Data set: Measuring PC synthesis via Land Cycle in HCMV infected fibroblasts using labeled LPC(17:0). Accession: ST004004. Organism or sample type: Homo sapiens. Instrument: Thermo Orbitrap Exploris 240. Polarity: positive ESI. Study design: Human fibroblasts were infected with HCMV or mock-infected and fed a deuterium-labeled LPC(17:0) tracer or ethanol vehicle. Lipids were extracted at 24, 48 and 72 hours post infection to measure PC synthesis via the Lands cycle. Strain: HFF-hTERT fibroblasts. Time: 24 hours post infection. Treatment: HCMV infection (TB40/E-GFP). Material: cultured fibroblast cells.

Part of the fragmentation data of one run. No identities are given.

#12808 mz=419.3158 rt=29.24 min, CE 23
202.089 = 999 / 51.077 = 506 / 371.909 = 466 / 65.009 = 465 / 92.934 = 429

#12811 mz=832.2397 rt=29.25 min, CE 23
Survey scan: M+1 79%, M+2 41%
355.070 = 999 / 299.062 = 184 / 239.095 = 181 / 221.084 = 176 / 503.107 = 147 / 415.038 = 130 / 295.103 = 118 / 228.972 = 111 / 155.178 = 102 / 281.051 = 101 / 411.971 = 93 / 199.914 = 90 / 146.079 = 87 / 192.207 = 86

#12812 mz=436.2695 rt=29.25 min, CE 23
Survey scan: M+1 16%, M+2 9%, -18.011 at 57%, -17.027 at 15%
202.089 = 999 / 379.859 = 573 / 122.061 = 522 / 160.969 = 467 / 241.140 = 452 / 54.912 = 415

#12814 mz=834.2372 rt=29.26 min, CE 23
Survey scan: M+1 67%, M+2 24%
357.068 = 999 / 356.072 = 933 / 203.867 = 916 / 287.355 = 829 / 671.243 = 813 / 708.622 = 780 / 123.072 = 775 / 501.060 = 775 / 367.914 = 763 / 320.802 = 739 / 615.550 = 733 / 118.064 = 723 / 160.191 = 708

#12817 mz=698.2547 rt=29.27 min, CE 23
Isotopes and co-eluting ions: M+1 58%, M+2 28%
202.090 = 999 / 295.102 = 690 / 228.960 = 675 / 369.121 = 650 / 164.922 = 555 / 455.977 = 550 / 102.090 = 526 / 88.978 = 508 / 200.117 = 502 / 228.973 = 498 / 333.038 = 483 / 318.141 = 472 / 130.848 = 437 / 112.131 = 431

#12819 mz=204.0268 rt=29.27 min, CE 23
204.027 = 999 / 88.978 = 129 / 116.003 = 127 / 181.923 = 112

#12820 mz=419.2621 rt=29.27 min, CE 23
202.078 = 999 / 203.081 = 345 / 91.123 = 243 / 411.284 = 235 / 230.792 = 233 / 68.002 = 212 / 169.056 = 195

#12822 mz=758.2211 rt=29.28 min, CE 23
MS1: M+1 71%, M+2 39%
299.062 = 999 / 503.108 = 641 / 429.089 = 629 / 355.070 = 461 / 359.029 = 401 / 281.051 = 375 / 415.037 = 324 / 202.078 = 271 / 239.096 = 164 / 167.056 = 152 / 149.045 = 131 / 221.085 = 110 / 295.104 = 107 / 341.018 = 97

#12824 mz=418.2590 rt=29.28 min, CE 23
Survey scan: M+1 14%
202.077 = 999 / 253.295 = 202 / 93.006 = 196 / 140.993 = 165

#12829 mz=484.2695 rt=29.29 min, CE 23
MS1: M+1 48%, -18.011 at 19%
202.078 = 999 / 484.274 = 389 / 228.968 = 188 / 357.792 = 134 / 155.008 = 130

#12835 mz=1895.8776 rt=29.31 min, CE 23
202.078 = 999 / 336.552 = 240 / 554.627 = 212 / 276.632 = 208 / 210.887 = 206 / 228.960 = 204 / 712.796 = 187 / 459.878 = 180 / 154.621 = 164

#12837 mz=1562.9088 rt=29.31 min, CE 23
202.078 = 999 / 892.399 = 258 / 206.972 = 210

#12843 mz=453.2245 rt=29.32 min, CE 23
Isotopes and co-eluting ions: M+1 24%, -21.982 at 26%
228.966 = 999 / 453.225 = 799 / 444.290 = 214 / 301.124 = 179 / 169.128 = 178 / 106.015 = 172

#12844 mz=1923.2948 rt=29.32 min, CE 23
402.874 = 999 / 1596.121 = 950 / 716.462 = 783 / 327.234 = 762 / 439.827 = 716 / 743.869 = 670 / 644.034 = 668 / 394.158 = 663 / 448.448 = 637

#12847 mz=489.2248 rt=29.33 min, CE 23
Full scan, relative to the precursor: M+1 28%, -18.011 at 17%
489.225 = 999 / 111.341 = 53 / 146.753 = 50 / 81.480 = 49 / 90.855 = 46 / 183.305 = 45 / 74.119 = 44 / 185.936 = 44 / 426.443 = 42 / 87.167 = 40

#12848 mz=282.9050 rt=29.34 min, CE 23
252.857 = 999 / 112.014 = 964 / 76.069 = 845 / 279.102 = 806

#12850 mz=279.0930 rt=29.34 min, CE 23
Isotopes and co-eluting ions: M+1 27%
279.093 = 999 / 185.395 = 71 / 114.323 = 67 / 63.409 = 67 / 221.528 = 67 / 69.303 = 67 / 137.903 = 66 / 229.821 = 64

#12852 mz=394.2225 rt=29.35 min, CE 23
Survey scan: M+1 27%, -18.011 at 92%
389.995 = 999 / 301.789 = 963 / 199.241 = 958 / 347.897 = 927 / 81.030 = 852 / 60.076 = 820

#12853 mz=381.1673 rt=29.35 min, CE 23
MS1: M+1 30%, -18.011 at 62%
381.167 = 999 / 228.961 = 87 / 88.978 = 57 / 187.095 = 54 / 60.904 = 50

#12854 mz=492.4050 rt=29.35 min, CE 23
53.671 = 999 / 159.325 = 994 / 366.040 = 913 / 287.494 = 906 / 73.443 = 896 / 454.169 = 887 / 93.456 = 863 / 159.780 = 851 / 374.798 = 844 / 166.705 = 826 / 83.122 = 821

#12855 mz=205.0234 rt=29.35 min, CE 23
205.023 = 999 / 45.988 = 84 / 93.986 = 80 / 195.130 = 77 / 57.058 = 70

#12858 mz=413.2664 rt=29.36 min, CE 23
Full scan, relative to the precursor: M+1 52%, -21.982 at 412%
413.267 = 999 / 161.820 = 162 / 399.991 = 147 / 194.936 = 128 / 133.877 = 119

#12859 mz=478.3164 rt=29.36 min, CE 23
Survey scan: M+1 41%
202.090 = 999 / 112.000 = 655 / 56.900 = 620 / 62.905 = 552 / 119.162 = 530 / 397.329 = 510 / 154.085 = 506 / 51.025 = 493 / 129.126 = 455

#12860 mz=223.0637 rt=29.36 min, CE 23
223.064 = 999 / 131.064 = 176 / 101.065 = 175 / 189.975 = 168 / 123.095 = 159 / 197.224 = 156

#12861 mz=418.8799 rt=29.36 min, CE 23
252.234 = 999 / 143.985 = 904 / 202.187 = 845 / 381.382 = 838 / 304.227 = 830 / 72.046 = 779 / 153.962 = 776

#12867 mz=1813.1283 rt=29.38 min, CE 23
273.879 = 999 / 1305.020 = 915 / 677.489 = 907 / 510.082 = 873 / 312.905 = 867 / 922.047 = 862 / 451.113 = 840

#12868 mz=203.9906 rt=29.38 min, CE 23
203.991 = 999 / 171.994 = 150 / 178.002 = 131 / 138.130 = 127 / 55.070 = 119

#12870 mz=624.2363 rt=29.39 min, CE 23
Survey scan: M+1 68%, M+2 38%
511.001 = 999 / 157.967 = 917 / 265.309 = 912 / 586.828 = 884 / 469.145 = 878 / 218.216 = 869 / 76.948 = 865 / 242.827 = 852 / 267.264 = 839 / 432.470 = 835 / 218.835 = 779

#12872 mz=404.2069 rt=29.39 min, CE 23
94.201 = 999 / 110.394 = 927 / 52.104 = 900 / 58.770 = 896 / 76.851 = 885 / 209.188 = 880 / 176.223 = 861 / 51.392 = 859 / 150.209 = 856 / 99.142 = 854 / 232.780 = 854 / 128.381 = 845

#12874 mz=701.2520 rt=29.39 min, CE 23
237.719 = 999 / 81.146 = 771 / 209.546 = 740 / 178.899 = 735 / 157.812 = 731 / 209.559 = 720 / 472.381 = 676 / 185.324 = 673 / 220.421 = 653

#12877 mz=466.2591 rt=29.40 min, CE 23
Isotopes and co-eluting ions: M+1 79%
55.694 = 999 / 50.922 = 992 / 52.513 = 930 / 132.912 = 913 / 69.398 = 883 / 69.165 = 859 / 134.806 = 857 / 97.832 = 830

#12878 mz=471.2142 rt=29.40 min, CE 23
471.213 = 999 / 228.964 = 306 / 79.943 = 190 / 234.265 = 185 / 253.311 = 173 / 114.925 = 165 / 206.872 = 163

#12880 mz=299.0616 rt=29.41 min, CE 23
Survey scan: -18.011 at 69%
225.128 = 999 / 103.160 = 727 / 91.345 = 707 / 84.551 = 678 / 168.763 = 669 / 161.737 = 656 / 230.838 = 643 / 124.688 = 624 / 75.136 = 623

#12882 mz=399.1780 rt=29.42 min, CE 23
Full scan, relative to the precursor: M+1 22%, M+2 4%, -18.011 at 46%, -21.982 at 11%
399.178 = 999 / 228.970 = 26 / 157.106 = 24 / 330.195 = 22 / 214.825 = 19

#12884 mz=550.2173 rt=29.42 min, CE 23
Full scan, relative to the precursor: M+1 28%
202.089 = 999 / 88.107 = 545 / 151.981 = 533 / 97.997 = 509 / 445.426 = 505 / 202.782 = 473 / 108.890 = 456 / 89.994 = 442

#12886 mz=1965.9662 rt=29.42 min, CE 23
1408.633 = 999 / 624.146 = 836 / 308.526 = 792

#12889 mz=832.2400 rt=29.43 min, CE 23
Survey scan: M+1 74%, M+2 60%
355.069 = 999 / 299.062 = 260 / 429.088 = 173 / 281.052 = 162 / 221.085 = 136 / 415.038 = 128 / 228.965 = 108 / 529.702 = 85 / 783.912 = 84 / 168.933 = 78 / 475.742 = 78 / 541.756 = 77 / 189.048 = 76 / 197.015 = 76

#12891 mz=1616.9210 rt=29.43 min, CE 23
228.971 = 999 / 202.089 = 675 / 1375.921 = 348 / 1044.406 = 338 / 1208.539 = 333 / 357.691 = 311 / 1091.431 = 311 / 1305.411 = 305 / 356.972 = 284

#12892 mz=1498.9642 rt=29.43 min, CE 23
540.666 = 999 / 1419.075 = 935 / 891.440 = 896 / 740.034 = 875 / 311.970 = 870 / 1258.471 = 818 / 890.991 = 802 / 639.109 = 745 / 357.821 = 722

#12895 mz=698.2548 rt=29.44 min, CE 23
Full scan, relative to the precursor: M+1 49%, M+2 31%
102.467 = 999 / 84.712 = 930 / 325.026 = 911 / 105.167 = 904 / 90.299 = 885 / 188.530 = 872 / 576.393 = 853 / 197.846 = 824

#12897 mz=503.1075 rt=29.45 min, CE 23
415.036 = 999 / 299.061 = 863 / 228.964 = 772 / 281.051 = 468 / 167.055 = 463 / 148.915 = 426 / 378.744 = 406 / 275.883 = 372 / 316.154 = 369

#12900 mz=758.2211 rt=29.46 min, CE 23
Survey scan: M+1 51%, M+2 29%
299.062 = 999 / 503.107 = 635 / 429.088 = 573 / 415.037 = 392 / 359.028 = 391 / 281.051 = 341 / 355.069 = 326 / 239.095 = 272 / 221.085 = 198 / 341.019 = 189 / 149.045 = 117 / 295.104 = 108 / 225.043 = 103 / 202.089 = 99

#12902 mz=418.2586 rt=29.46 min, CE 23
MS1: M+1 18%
228.964 = 999 / 130.832 = 558 / 144.907 = 539 / 350.921 = 455 / 250.901 = 452

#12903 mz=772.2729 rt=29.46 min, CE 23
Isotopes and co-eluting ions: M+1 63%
228.966 = 999 / 295.104 = 999 / 278.953 = 937 / 583.055 = 930

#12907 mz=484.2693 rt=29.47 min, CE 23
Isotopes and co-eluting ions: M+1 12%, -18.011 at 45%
484.274 = 999 / 287.131 = 395 / 65.909 = 391 / 385.730 = 379 / 209.967 = 365 / 60.014 = 331

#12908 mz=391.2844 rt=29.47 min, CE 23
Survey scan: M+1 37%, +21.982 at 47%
238.510 = 999 / 252.246 = 966 / 125.171 = 953 / 214.112 = 941 / 130.242 = 920 / 111.065 = 916 / 90.507 = 898 / 99.459 = 878 / 93.243 = 873 / 103.159 = 848 / 89.422 = 843 / 123.323 = 841 / 108.318 = 831 / 160.440 = 811

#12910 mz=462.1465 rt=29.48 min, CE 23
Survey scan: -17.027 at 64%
202.089 = 999 / 122.848 = 781 / 328.123 = 646 / 64.003 = 569 / 337.825 = 523 / 101.075 = 515 / 408.856 = 507 / 98.937 = 499 / 99.038 = 481

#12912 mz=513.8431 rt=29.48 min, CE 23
202.089 = 999 / 382.855 = 529 / 155.192 = 495 / 91.952 = 489 / 62.964 = 461 / 82.023 = 450 / 423.743 = 447 / 187.806 = 436

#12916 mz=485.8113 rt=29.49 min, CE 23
473.215 = 999 / 472.041 = 868 / 472.385 = 859 / 273.171 = 830 / 113.022 = 717 / 119.842 = 707

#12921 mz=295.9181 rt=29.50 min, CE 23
228.973 = 999 / 129.534 = 511 / 139.470 = 501 / 76.222 = 493 / 60.709 = 472 / 94.614 = 448 / 52.752 = 440 / 224.112 = 439 / 52.353 = 437 / 57.257 = 416

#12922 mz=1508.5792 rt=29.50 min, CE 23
531.974 = 999 / 1318.470 = 880 / 1472.878 = 839 / 841.789 = 800 / 211.215 = 786 / 348.748 = 737 / 796.734 = 735 / 247.615 = 672

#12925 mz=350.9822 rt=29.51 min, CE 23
90.977 = 999 / 64.047 = 574 / 55.045 = 536 / 219.923 = 505

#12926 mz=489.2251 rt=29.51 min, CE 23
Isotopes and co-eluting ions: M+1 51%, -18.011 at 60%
489.224 = 999 / 202.089 = 77 / 54.298 = 57 / 159.872 = 57 / 75.343 = 54 / 246.537 = 49 / 134.288 = 47 / 96.818 = 45 / 114.577 = 44

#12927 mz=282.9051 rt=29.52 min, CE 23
228.961 = 999 / 54.971 = 699 / 62.179 = 696 / 207.613 = 677 / 177.386 = 676 / 66.648 = 668 / 82.837 = 653 / 72.578 = 649 / 68.120 = 620 / 146.249 = 620 / 93.144 = 606 / 131.576 = 596 / 255.010 = 592 / 87.763 = 588

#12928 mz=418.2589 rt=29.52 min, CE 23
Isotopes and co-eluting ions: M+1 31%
104.934 = 999 / 60.917 = 741 / 193.832 = 659 / 326.304 = 630

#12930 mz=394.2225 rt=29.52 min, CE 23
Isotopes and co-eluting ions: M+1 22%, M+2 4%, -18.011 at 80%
88.978 = 999 / 228.968 = 620 / 355.893 = 558 / 156.831 = 532 / 131.078 = 480

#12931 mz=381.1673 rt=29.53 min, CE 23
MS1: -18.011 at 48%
381.167 = 999 / 202.090 = 92 / 54.041 = 59 / 70.884 = 59 / 293.166 = 58 / 73.993 = 55 / 110.001 = 52 / 60.079 = 50 / 270.968 = 50 / 163.904 = 46

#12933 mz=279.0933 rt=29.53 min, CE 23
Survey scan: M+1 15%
279.093 = 999 / 228.969 = 331 / 161.199 = 85 / 139.003 = 74 / 53.064 = 73

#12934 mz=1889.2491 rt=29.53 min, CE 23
202.078 = 999 / 1540.682 = 220 / 1044.265 = 205 / 622.717 = 197 / 1044.128 = 189 / 173.146 = 181 / 248.373 = 172 / 345.009 = 170

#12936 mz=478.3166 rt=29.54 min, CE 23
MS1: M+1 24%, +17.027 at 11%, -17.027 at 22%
202.078 = 999 / 228.966 = 310 / 252.925 = 205 / 178.151 = 205 / 263.197 = 204 / 122.012 = 203

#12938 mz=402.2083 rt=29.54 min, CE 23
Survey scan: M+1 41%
202.078 = 999 / 297.766 = 208 / 112.913 = 183 / 94.009 = 171 / 216.919 = 156 / 275.877 = 150

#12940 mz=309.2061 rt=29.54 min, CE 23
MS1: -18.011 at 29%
202.078 = 999 / 88.978 = 264 / 102.849 = 195 / 136.919 = 194 / 160.870 = 180 / 305.068 = 175

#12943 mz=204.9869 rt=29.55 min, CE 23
204.987 = 999 / 202.078 = 623 / 88.978 = 123 / 75.929 = 122 / 89.092 = 90

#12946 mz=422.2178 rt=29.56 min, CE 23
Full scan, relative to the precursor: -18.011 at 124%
202.078 = 999 / 238.899 = 135 / 145.123 = 132 / 408.405 = 129 / 250.784 = 127 / 124.132 = 125

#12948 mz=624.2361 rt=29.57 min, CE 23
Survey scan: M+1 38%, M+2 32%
202.077 = 999 / 72.134 = 268 / 105.731 = 239 / 223.565 = 238 / 284.395 = 233 / 107.434 = 225 / 203.082 = 219 / 75.071 = 212 / 83.672 = 211

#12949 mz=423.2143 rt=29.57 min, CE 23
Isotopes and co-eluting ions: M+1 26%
423.214 = 999 / 202.078 = 315 / 203.082 = 58 / 404.938 = 56 / 115.855 = 55 / 78.000 = 54 / 142.153 = 51 / 293.239 = 45 / 119.913 = 45

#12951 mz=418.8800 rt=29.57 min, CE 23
202.078 = 999 / 179.007 = 150 / 131.004 = 149 / 332.237 = 133

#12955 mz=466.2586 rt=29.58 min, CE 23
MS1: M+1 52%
90.103 = 999 / 118.600 = 926 / 81.686 = 903 / 83.821 = 861 / 86.842 = 850 / 272.268 = 847 / 57.220 = 810 / 85.199 = 806 / 125.590 = 793

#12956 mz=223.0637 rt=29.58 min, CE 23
223.063 = 999 / 58.003 = 149 / 76.907 = 149

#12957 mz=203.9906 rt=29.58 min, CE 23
203.990 = 999 / 88.978 = 144 / 168.053 = 121

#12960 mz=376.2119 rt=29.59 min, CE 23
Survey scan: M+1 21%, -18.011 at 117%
228.968 = 999 / 88.978 = 813 / 128.957 = 782 / 159.835 = 675

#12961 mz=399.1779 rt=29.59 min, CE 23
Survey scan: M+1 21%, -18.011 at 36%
399.178 = 999 / 70.928 = 24 / 196.836 = 24 / 69.015 = 22 / 274.786 = 20

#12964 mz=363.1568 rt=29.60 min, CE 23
363.156 = 999 / 233.055 = 204 / 360.275 = 191 / 53.958 = 158

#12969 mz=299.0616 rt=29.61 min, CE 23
225.128 = 999 / 236.844 = 402 / 78.050 = 381 / 205.149 = 368 / 168.793 = 346

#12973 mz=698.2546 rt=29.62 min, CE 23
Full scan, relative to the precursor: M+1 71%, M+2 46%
369.123 = 999 / 295.102 = 849 / 228.973 = 838 / 88.978 = 719 / 84.937 = 658 / 184.792 = 639 / 221.084 = 624 / 569.266 = 582 / 503.698 = 576 / 502.984 = 571 / 239.093 = 553

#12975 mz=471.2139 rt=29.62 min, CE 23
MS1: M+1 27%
471.214 = 999 / 228.966 = 248 / 202.089 = 245 / 341.802 = 163 / 301.016 = 152 / 251.814 = 151 / 349.708 = 143 / 117.968 = 135

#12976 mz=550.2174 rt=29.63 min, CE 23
161.841 = 999 / 91.015 = 984 / 492.729 = 963 / 84.918 = 950 / 445.732 = 937 / 295.925 = 906 / 327.400 = 902 / 304.825 = 901 / 297.361 = 835

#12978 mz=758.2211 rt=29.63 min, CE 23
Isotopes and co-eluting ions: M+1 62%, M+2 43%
299.062 = 999 / 429.088 = 594 / 503.108 = 580 / 355.070 = 443 / 415.036 = 404 / 281.051 = 353 / 359.028 = 347 / 239.095 = 187 / 341.019 = 136 / 225.043 = 127 / 167.056 = 113 / 149.045 = 110 / 221.085 = 94 / 295.104 = 88

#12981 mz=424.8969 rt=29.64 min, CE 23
228.964 = 999 / 202.090 = 491 / 198.025 = 318 / 139.092 = 299 / 106.855 = 271 / 61.033 = 265

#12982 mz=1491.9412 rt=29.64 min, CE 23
317.719 = 999 / 322.547 = 992

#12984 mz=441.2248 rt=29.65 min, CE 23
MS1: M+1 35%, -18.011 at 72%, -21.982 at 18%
441.224 = 999 / 261.314 = 33 / 387.830 = 33 / 345.717 = 33 / 55.075 = 28

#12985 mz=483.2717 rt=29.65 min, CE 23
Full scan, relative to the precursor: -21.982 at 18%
440.020 = 999 / 176.165 = 815 / 223.793 = 782 / 59.068 = 781 / 151.847 = 721 / 91.895 = 719

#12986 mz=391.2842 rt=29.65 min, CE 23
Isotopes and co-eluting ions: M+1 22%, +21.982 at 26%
228.959 = 999 / 228.973 = 764 / 187.946 = 479 / 152.169 = 461 / 61.931 = 454

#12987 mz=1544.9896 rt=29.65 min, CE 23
202.089 = 999 / 542.320 = 856 / 668.006 = 841 / 1278.589 = 705 / 230.110 = 698 / 608.011 = 693 / 703.574 = 676 / 1490.544 = 673 / 609.263 = 669 / 204.395 = 665 / 217.627 = 633 / 260.286 = 623 / 188.085 = 610 / 215.969 = 610

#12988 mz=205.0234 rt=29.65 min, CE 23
205.023 = 999 / 88.978 = 93 / 61.078 = 75 / 77.086 = 74

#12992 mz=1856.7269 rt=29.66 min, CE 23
1453.837 = 999 / 1300.872 = 959 / 1621.781 = 946 / 429.514 = 909 / 583.961 = 900 / 254.857 = 881 / 488.372 = 853 / 247.227 = 846 / 1151.380 = 841 / 325.177 = 827 / 281.783 = 796 / 214.874 = 773 / 394.122 = 766

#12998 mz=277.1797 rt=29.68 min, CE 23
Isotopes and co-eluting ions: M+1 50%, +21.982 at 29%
277.179 = 999 / 203.085 = 386 / 65.958 = 72 / 135.052 = 72 / 117.940 = 67 / 108.938 = 67

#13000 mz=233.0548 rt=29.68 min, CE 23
233.055 = 999 / 88.978 = 171 / 194.239 = 151 / 126.120 = 143 / 90.092 = 135 / 218.017 = 132

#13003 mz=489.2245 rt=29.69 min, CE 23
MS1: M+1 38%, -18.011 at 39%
489.225 = 999 / 323.230 = 59 / 62.893 = 57 / 74.949 = 57 / 194.134 = 54 / 137.835 = 53

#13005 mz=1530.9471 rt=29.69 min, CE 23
228.966 = 999 / 814.123 = 209 / 320.983 = 170 / 579.973 = 166 / 411.907 = 160 / 154.204 = 157 / 442.472 = 148

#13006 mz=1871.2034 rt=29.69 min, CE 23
202.089 = 999 / 207.029 = 709 / 265.035 = 689 / 235.111 = 688 / 495.371 = 676 / 272.394 = 673 / 762.229 = 672 / 748.415 = 670 / 281.596 = 634 / 535.148 = 631 / 435.835 = 617 / 161.352 = 585 / 222.746 = 585
